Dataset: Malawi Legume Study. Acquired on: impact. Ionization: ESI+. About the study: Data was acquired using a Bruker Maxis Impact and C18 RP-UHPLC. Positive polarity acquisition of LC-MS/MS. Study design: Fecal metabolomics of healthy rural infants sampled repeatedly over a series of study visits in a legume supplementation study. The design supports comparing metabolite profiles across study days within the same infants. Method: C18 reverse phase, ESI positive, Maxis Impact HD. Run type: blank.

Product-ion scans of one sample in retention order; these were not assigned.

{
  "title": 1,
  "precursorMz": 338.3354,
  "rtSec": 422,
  "mz": [83.086, 85.064, 95.084, 102.089, 114.098, 134.008, 137.135, 184.073, 245.973, 248.248, 270.077, 290.184, 322.321, 323.205],
  "intensity": [87, 69, 100, 87, 81, 97, 84, 91, 81, 100, 81, 72, 84, 78]
}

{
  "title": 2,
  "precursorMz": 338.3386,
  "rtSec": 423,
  "mz": [95.081, 113.099, 125.023, 135.080, 156.122, 163.152, 185.189, 187.147, 203.020, 281.040, 319.226, 321.306, 322.315, 338.338],
  "intensity": [18, 17, 18, 20, 16, 28, 17, 18, 19, 16, 15, 41, 23, 100]
}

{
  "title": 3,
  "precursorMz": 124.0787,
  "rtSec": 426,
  "mz": [108.991, 112.040],
  "intensity": [77, 100]
}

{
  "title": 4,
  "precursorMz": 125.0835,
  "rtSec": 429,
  "mz": [84.038, 90.022, 107.084, 115.943, 115.968, 120.979, 125.080],
  "intensity": [11, 16, 11, 10, 25, 22, 100]
}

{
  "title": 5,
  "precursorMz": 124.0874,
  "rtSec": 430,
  "mz": [110.524, 124.087],
  "intensity": [2, 100]
}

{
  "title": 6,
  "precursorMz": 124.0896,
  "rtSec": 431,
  "mz": [83.060, 84.046, 124.087],
  "intensity": [6, 2, 100]
}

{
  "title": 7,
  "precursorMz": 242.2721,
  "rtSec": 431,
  "mz": [85.096, 114.954, 145.075, 222.886, 227.080],
  "intensity": [46, 51, 100, 49, 44]
}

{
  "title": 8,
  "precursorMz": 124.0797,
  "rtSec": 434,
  "mz": [83.060, 102.973],
  "intensity": [77, 100]
}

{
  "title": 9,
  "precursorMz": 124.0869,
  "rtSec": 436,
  "mz": [120.980, 124.087],
  "intensity": [2, 100]
}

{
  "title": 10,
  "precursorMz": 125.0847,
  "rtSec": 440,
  "mz": [83.059, 84.045, 85.040, 97.074, 102.970],
  "intensity": [74, 93, 96, 100, 59]
}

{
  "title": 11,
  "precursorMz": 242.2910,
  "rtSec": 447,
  "mz": [128.953, 143.089, 226.184],
  "intensity": [81, 100, 73]
}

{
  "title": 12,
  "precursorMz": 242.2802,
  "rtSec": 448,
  "mz": [85.101, 99.116, 116.000, 171.005, 183.082, 203.883, 213.113, 220.019, 223.171, 236.929, 242.284],
  "intensity": [5, 5, 4, 4, 3, 3, 4, 5, 3, 3, 100]
}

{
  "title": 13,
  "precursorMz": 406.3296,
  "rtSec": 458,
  "mz": [80.943, 86.107, 184.071, 184.098, 237.011, 255.262, 264.271, 349.202, 351.181, 360.326, 361.304, 363.299, 399.854, 406.331],
  "intensity": [11, 8, 17, 12, 9, 7, 26, 8, 8, 23, 10, 8, 11, 100]
}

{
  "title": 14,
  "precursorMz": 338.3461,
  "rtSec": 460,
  "mz": [82.944, 109.102, 111.047, 111.118, 119.084, 128.107, 184.887, 185.851, 218.909, 244.852, 245.154, 279.269, 336.799, 338.341],
  "intensity": [20, 27, 35, 29, 25, 23, 18, 22, 34, 35, 29, 17, 20, 100]
}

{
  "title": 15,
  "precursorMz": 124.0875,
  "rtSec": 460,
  "mz": [102.954, 124.086],
  "intensity": [2, 100]
}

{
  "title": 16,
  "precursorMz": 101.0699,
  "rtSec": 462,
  "mz": [84.089, 98.508, 101.070],
  "intensity": [6, 10, 100]
}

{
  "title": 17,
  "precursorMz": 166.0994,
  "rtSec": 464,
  "mz": [83.061, 84.048, 96.911, 105.034, 107.049, 124.086, 125.838, 148.087, 166.100],
  "intensity": [6, 6, 9, 7, 10, 64, 8, 8, 100]
}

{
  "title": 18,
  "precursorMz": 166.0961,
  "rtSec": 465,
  "mz": [84.047, 107.064, 109.101, 111.050, 124.087, 125.081, 126.074, 143.999, 150.066, 151.981, 166.097],
  "intensity": [4, 11, 3, 6, 51, 4, 5, 5, 5, 4, 100]
}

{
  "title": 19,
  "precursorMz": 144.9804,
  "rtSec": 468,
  "mz": [85.044, 104.044, 121.965, 123.966, 128.961, 131.963, 144.979],
  "intensity": [10, 22, 100, 6, 10, 16, 24]
}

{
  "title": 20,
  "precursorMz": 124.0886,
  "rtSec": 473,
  "mz": [123.091, 124.026, 124.087, 124.301],
  "intensity": [13, 2, 100, 2]
}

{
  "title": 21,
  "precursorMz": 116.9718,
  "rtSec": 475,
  "mz": [74.940, 76.936, 92.936, 92.951, 94.936, 100.087, 116.974],
  "intensity": [65, 78, 81, 92, 57, 89, 100]
}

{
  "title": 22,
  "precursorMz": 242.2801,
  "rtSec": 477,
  "mz": [184.887, 188.163, 202.969, 223.129, 225.057],
  "intensity": [37, 100, 63, 72, 40]
}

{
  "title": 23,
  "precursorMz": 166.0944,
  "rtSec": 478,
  "mz": [79.057, 121.049, 124.086, 125.074, 125.082, 144.981, 166.098],
  "intensity": [6, 8, 81, 13, 12, 5, 100]
}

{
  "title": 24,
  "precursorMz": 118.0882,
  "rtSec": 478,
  "mz": [76.935, 94.942, 112.952, 118.086],
  "intensity": [2, 3, 2, 100]
}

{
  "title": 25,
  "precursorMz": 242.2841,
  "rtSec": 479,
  "mz": [85.102, 106.951, 130.941, 138.055, 165.125, 184.890, 186.965, 225.905, 242.281],
  "intensity": [16, 4, 4, 6, 5, 9, 8, 6, 100]
}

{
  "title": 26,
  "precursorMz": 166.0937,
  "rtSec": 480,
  "mz": [83.060, 123.090, 124.064, 124.086, 125.071, 126.066, 142.988, 148.085, 150.061],
  "intensity": [7, 4, 6, 100, 11, 6, 8, 5, 9]
}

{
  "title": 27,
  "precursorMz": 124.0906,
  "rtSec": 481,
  "mz": [107.063, 115.946, 116.971, 124.087],
  "intensity": [1, 1, 1, 100]
}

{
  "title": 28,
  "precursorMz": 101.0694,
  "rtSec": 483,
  "mz": [98.005, 101.071],
  "intensity": [7, 100]
}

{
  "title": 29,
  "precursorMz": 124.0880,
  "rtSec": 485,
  "mz": [83.064, 116.966, 124.087],
  "intensity": [1, 2, 100]
}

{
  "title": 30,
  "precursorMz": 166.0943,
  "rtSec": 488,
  "mz": [80.949, 81.043, 107.061, 115.964, 124.089, 125.071, 125.090, 138.104, 148.085, 150.066, 166.098],
  "intensity": [6, 6, 6, 6, 89, 10, 22, 7, 5, 7, 100]
}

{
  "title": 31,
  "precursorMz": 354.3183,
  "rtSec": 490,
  "mz": [77.003, 90.979, 95.017, 113.028, 117.074, 118.077, 131.091, 218.925, 313.288, 314.285, 331.301, 332.306, 349.311, 354.321],
  "intensity": [19, 34, 13, 13, 14, 16, 15, 13, 17, 12, 100, 33, 15, 47]
}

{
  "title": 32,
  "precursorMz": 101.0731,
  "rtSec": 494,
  "mz": [83.083, 89.000, 98.012, 101.071],
  "intensity": [13, 10, 11, 100]
}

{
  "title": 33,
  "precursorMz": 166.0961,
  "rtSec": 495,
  "mz": [83.064, 85.042, 107.061, 124.087, 125.085, 126.078, 148.087, 149.070, 149.086, 150.070, 150.106, 166.098],
  "intensity": [8, 12, 8, 42, 14, 6, 9, 4, 7, 5, 6, 100]
}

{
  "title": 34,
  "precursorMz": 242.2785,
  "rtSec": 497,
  "mz": [85.105, 108.079, 113.060, 153.086, 174.061, 186.060],
  "intensity": [100, 39, 45, 39, 35, 30]
}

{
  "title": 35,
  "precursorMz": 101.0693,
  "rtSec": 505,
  "mz": [89.001, 101.072],
  "intensity": [5, 100]
}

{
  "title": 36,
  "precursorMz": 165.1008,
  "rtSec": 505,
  "mz": [80.950, 83.061, 84.957, 124.087, 125.084, 146.066, 148.084, 149.105],
  "intensity": [9, 8, 4, 100, 9, 6, 7, 7]
}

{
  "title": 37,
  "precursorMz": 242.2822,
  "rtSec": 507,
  "mz": [116.978, 139.073, 172.984, 184.887, 225.183, 226.216, 242.283],
  "intensity": [4, 3, 4, 12, 4, 3, 100]
}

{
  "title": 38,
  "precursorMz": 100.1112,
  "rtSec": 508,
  "mz": [83.087, 88.008, 89.001, 90.001, 97.007, 98.008, 100.112],
  "intensity": [24, 22, 29, 25, 14, 17, 100]
}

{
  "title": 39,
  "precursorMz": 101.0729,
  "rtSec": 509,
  "mz": [79.023, 101.071],
  "intensity": [14, 100]
}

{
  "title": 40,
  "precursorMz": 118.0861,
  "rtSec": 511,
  "mz": [103.948, 118.086],
  "intensity": [6, 100]
}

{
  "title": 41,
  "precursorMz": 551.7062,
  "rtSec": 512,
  "mz": [87.047, 117.092, 186.125, 215.142, 216.152, 235.168, 273.189, 296.255, 298.346, 299.314, 299.353, 487.934, 550.162, 551.709],
  "intensity": [7, 10, 13, 5, 7, 5, 7, 8, 22, 5, 14, 6, 5, 100]
}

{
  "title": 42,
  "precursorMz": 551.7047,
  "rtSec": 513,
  "mz": [117.095, 148.010, 175.132, 184.890, 215.145, 247.837, 273.186, 282.279, 291.216, 297.333, 298.344, 299.347, 302.209, 551.705],
  "intensity": [6, 4, 7, 5, 5, 6, 5, 5, 4, 5, 13, 7, 5, 100]
}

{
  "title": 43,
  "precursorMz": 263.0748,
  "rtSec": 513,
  "mz": [118.967, 127.024, 158.966, 165.068, 209.195, 219.095, 230.886, 232.825, 235.062, 237.176],
  "intensity": [56, 56, 66, 100, 78, 50, 69, 59, 97, 63]
}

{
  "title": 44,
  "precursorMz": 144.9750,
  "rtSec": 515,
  "mz": [85.040, 103.950, 118.067, 121.966, 123.965, 129.030, 131.961, 133.076],
  "intensity": [2, 3, 4, 100, 8, 2, 13, 3]
}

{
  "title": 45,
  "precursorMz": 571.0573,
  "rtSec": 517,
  "mz": [101.100, 117.096, 133.085, 175.132, 236.993, 252.873, 284.803, 312.305, 331.228, 352.798, 552.306, 568.391, 569.470, 571.054],
  "intensity": [7, 8, 7, 10, 7, 9, 8, 8, 8, 7, 8, 8, 7, 100]
}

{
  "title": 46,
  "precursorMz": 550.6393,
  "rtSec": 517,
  "mz": [87.043, 117.090, 135.069, 191.108, 240.883, 269.921, 296.327, 297.267, 298.345, 300.347, 416.998, 477.252, 477.651, 539.776],
  "intensity": [18, 18, 19, 24, 19, 21, 19, 20, 100, 26, 26, 26, 18, 27]
}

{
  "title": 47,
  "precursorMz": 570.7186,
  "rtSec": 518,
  "mz": [80.950, 81.031, 157.113, 175.130, 184.887, 186.127, 226.954, 244.168, 247.837, 314.333, 336.930, 567.588, 568.573, 570.720],
  "intensity": [7, 8, 6, 11, 6, 8, 6, 5, 5, 6, 5, 8, 8, 100]
}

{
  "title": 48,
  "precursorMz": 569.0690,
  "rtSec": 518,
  "mz": [117.090, 184.882, 206.139, 208.098, 283.301, 302.829, 352.796, 353.793, 406.107, 427.249, 442.141, 462.817, 532.047, 545.356],
  "intensity": [100, 40, 37, 40, 52, 39, 80, 43, 40, 43, 37, 47, 39, 40]
}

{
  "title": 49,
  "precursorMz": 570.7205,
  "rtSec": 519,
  "mz": [80.949, 81.031, 115.074, 117.090, 184.888, 185.887, 186.095, 186.123, 318.376, 319.193, 331.223, 342.240, 409.783, 570.723],
  "intensity": [3, 4, 3, 4, 4, 4, 3, 10, 4, 3, 3, 4, 3, 100]
}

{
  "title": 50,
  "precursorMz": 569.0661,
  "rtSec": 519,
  "mz": [81.030, 117.092, 174.072, 203.065, 226.954, 256.166, 282.277, 284.817, 328.334, 425.905, 426.988, 430.914, 565.556, 566.567],
  "intensity": [56, 100, 44, 38, 73, 38, 68, 34, 63, 48, 37, 35, 44, 35]
}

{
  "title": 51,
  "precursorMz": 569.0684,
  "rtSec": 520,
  "mz": [81.034, 157.100, 186.124, 215.147, 233.173, 244.166, 267.174, 282.279, 284.801, 310.308, 336.916, 352.796, 402.724, 485.406],
  "intensity": [34, 41, 100, 47, 51, 40, 39, 36, 27, 40, 26, 27, 37, 27]
}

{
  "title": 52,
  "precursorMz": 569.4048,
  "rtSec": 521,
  "mz": [81.036, 117.090, 175.134, 186.125, 200.951, 234.182, 286.853, 305.871, 313.220, 402.731, 409.280, 428.181, 509.713, 565.044],
  "intensity": [79, 80, 100, 54, 41, 39, 38, 34, 34, 44, 53, 38, 35, 34]
}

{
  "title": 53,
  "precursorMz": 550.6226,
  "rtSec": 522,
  "mz": [108.086, 137.104, 147.007, 184.881, 185.051, 190.909, 233.170, 295.884, 298.347, 299.351, 359.104, 383.212, 429.255, 550.628],
  "intensity": [4, 4, 2, 3, 2, 3, 3, 2, 8, 8, 2, 3, 2, 100]
}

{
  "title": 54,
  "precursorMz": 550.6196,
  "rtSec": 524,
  "mz": [88.046, 101.099, 108.086, 117.092, 146.113, 226.955, 233.173, 283.279, 298.344, 299.351, 342.767, 430.977, 457.322, 550.627],
  "intensity": [3, 8, 7, 4, 2, 2, 2, 3, 10, 8, 2, 3, 3, 100]
}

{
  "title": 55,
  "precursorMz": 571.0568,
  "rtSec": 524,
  "mz": [80.950, 117.091, 157.106, 175.137, 186.123, 215.139, 244.156, 299.132, 302.204, 313.193, 568.560, 569.337, 569.421, 571.054],
  "intensity": [3, 7, 3, 4, 5, 7, 3, 3, 3, 4, 4, 4, 3, 100]
}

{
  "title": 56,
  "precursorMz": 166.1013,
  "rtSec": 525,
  "mz": [80.051, 84.049, 108.005, 123.848, 124.065, 124.087, 125.070, 126.057, 138.064, 142.977, 148.089, 149.071, 150.070, 155.047],
  "intensity": [5, 11, 5, 6, 5, 100, 19, 4, 4, 3, 4, 6, 5, 5]
}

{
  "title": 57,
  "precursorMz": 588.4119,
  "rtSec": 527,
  "mz": [80.949, 99.008, 146.114, 190.904, 208.954, 215.148, 250.857, 284.813, 368.971, 389.247, 424.731, 495.899, 558.014, 586.042],
  "intensity": [39, 31, 36, 34, 36, 51, 30, 29, 41, 54, 48, 32, 40, 100]
}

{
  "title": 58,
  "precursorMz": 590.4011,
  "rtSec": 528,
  "mz": [99.081, 117.091, 190.900, 244.170, 310.311, 311.219, 327.338, 352.800, 587.489, 587.546, 588.380, 588.549, 588.886, 590.401],
  "intensity": [6, 8, 6, 7, 9, 7, 11, 13, 6, 14, 10, 19, 6, 100]
}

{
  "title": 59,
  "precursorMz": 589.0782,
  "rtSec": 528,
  "mz": [117.093, 175.134, 186.131, 215.147, 216.919, 282.207, 299.035, 310.315, 331.212, 389.259, 558.017, 586.076, 587.465, 587.554],
  "intensity": [44, 27, 27, 19, 21, 17, 20, 32, 19, 22, 28, 22, 17, 100]
}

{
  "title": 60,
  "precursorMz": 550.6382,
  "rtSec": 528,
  "mz": [161.012, 184.883, 186.972, 195.010, 216.922, 257.062, 281.306, 286.316, 298.345, 299.352, 392.893, 537.910, 547.505, 548.381],
  "intensity": [33, 39, 27, 25, 35, 26, 25, 27, 100, 26, 29, 27, 44, 30]
}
